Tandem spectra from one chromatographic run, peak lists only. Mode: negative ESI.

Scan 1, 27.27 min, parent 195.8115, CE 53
tall (above 20% of base peak): 51.098	58.240	59.350	65.130	72.949	160.843

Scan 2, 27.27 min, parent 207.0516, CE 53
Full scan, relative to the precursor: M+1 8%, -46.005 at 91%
tall (above 20% of base peak): 91.974	96.864	145.906	151.016	163.960

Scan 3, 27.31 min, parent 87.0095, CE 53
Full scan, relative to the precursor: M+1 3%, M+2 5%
tall (above 20% of base peak): 64.902	67.366	87.010

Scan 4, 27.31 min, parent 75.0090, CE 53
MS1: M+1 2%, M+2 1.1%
tall (above 20% of base peak): 75.009 | medium (5-20%): 55.328	57.277	60.412

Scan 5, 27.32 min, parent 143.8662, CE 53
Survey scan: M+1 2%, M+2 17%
tall (above 20% of base peak): 52.524	57.568	58.766	59.874	61.617	62.492	65.646	73.573	131.483	136.350

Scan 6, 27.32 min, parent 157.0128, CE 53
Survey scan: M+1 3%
tall (above 20% of base peak): 87.633	89.025 | medium (5-20%): 56.344	62.645	62.940

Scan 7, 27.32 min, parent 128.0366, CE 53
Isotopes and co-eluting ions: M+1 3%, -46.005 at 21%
tall (above 20% of base peak): 54.652	110.422

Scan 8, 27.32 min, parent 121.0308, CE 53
tall (above 20% of base peak): 56.383	103.108	116.710	121.031

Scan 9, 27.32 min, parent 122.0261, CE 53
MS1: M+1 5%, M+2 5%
tall (above 20% of base peak): 61.988	67.898	94.031	122.026

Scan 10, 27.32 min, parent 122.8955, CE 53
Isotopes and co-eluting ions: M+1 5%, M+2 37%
tall (above 20% of base peak): 60.322	101.449

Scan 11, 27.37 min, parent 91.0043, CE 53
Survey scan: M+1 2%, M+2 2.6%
tall (above 20% of base peak): 51.538	52.298	57.054

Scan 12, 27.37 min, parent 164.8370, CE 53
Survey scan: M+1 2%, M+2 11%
tall (above 20% of base peak): 164.837 | medium (5-20%): 58.332	67.923	68.477	77.318	79.960	93.586	99.334	102.300	103.707	109.831	126.232

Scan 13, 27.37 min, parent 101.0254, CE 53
tall (above 20% of base peak): 59.726	72.585	82.139

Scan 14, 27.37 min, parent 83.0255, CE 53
tall (above 20% of base peak): 54.863	60.774	67.170	69.608	72.185	83.026

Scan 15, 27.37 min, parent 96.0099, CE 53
tall (above 20% of base peak): 50.004	53.343	61.087	68.014	86.826

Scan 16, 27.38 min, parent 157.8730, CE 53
tall (above 20% of base peak): 57.975 | medium (5-20%): 65.743	98.052	98.638	114.268

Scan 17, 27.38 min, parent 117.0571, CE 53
tall (above 20% of base peak): 71.008	73.029	99.927	106.857

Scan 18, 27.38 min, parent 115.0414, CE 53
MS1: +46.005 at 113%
tall (above 20% of base peak): 54.503	59.401	64.997	75.365	98.170	101.237

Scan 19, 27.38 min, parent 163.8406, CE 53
tall (above 20% of base peak): 53.180	62.725	66.010	79.797	93.267	138.407

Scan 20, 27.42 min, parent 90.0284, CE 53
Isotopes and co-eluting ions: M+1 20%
tall (above 20% of base peak): 90.029 | medium (5-20%): 60.298	62.784	64.200	65.283	72.018

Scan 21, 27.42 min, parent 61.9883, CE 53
tall (above 20% of base peak): 61.988

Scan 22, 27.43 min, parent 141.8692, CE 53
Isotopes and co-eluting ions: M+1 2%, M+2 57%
tall (above 20% of base peak): 55.654	56.498	60.485	75.192	77.988	88.629	97.139	122.035

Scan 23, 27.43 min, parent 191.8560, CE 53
tall (above 20% of base peak): 61.988	68.974	78.098	149.176	152.077	163.874

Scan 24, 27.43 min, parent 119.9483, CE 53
tall (above 20% of base peak): 61.988 | medium (5-20%): 51.068	62.967	70.074	91.976

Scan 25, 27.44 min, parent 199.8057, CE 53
tall (above 20% of base peak): 51.377	54.807	64.617	79.757	91.974	140.711	162.840	195.720	199.807

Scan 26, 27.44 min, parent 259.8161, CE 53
tall (above 20% of base peak): 54.596	64.950	68.274	70.112	72.101	119.643	155.411	181.487	223.843	257.511

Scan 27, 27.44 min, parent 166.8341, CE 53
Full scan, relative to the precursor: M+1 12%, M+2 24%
tall (above 20% of base peak): 59.455	128.155	129.245

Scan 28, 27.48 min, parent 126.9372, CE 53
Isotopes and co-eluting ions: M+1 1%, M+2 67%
tall (above 20% of base peak): 58.906	59.207	70.945	82.946	91.733	92.150	123.449

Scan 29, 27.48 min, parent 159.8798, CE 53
tall (above 20% of base peak): 135.430	141.869	147.214	159.880 | medium (5-20%): 51.552

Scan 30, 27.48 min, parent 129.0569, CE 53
tall (above 20% of base peak): 50.416	67.917	77.246	86.201	110.516

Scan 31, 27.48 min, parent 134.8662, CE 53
tall (above 20% of base peak): 134.867 | medium (5-20%): 50.185	77.980	98.979

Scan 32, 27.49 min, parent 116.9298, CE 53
tall (above 20% of base peak): 86.079	91.973	99.927	116.930

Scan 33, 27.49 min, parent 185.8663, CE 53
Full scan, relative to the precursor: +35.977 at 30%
tall (above 20% of base peak): 57.976	61.988	157.885	170.000

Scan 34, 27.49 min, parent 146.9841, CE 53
tall (above 20% of base peak): 61.988 | medium (5-20%): 59.551	89.201 | short (below 5%): 51.582

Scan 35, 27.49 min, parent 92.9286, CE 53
tall (above 20% of base peak): 53.044	54.136	63.780	65.014

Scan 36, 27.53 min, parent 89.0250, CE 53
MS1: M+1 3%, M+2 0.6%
tall (above 20% of base peak): 89.025 | short (below 5%): 71.014	87.009

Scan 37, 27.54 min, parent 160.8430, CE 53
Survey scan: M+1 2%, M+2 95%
tall (above 20% of base peak): 160.843 | short (below 5%): 131.431	137.305

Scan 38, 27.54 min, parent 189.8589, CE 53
tall (above 20% of base peak): 61.988	143.866	161.877 | medium (5-20%): 69.896	88.047	94.059	168.192	189.859

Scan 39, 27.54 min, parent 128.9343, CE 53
tall (above 20% of base peak): 60.953

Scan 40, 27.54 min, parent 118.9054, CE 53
tall (above 20% of base peak): 52.732	54.996	60.785	77.200	96.855	98.232	103.572

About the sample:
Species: Rattus norvegicus
Acquired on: Thermo Q Exactive Orbitrap
This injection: dose: 15 mg/kg/day; health: control (group housed); material: serum; treatment: fluoxetine; time: 3 weeks treatment; group: Control
Project: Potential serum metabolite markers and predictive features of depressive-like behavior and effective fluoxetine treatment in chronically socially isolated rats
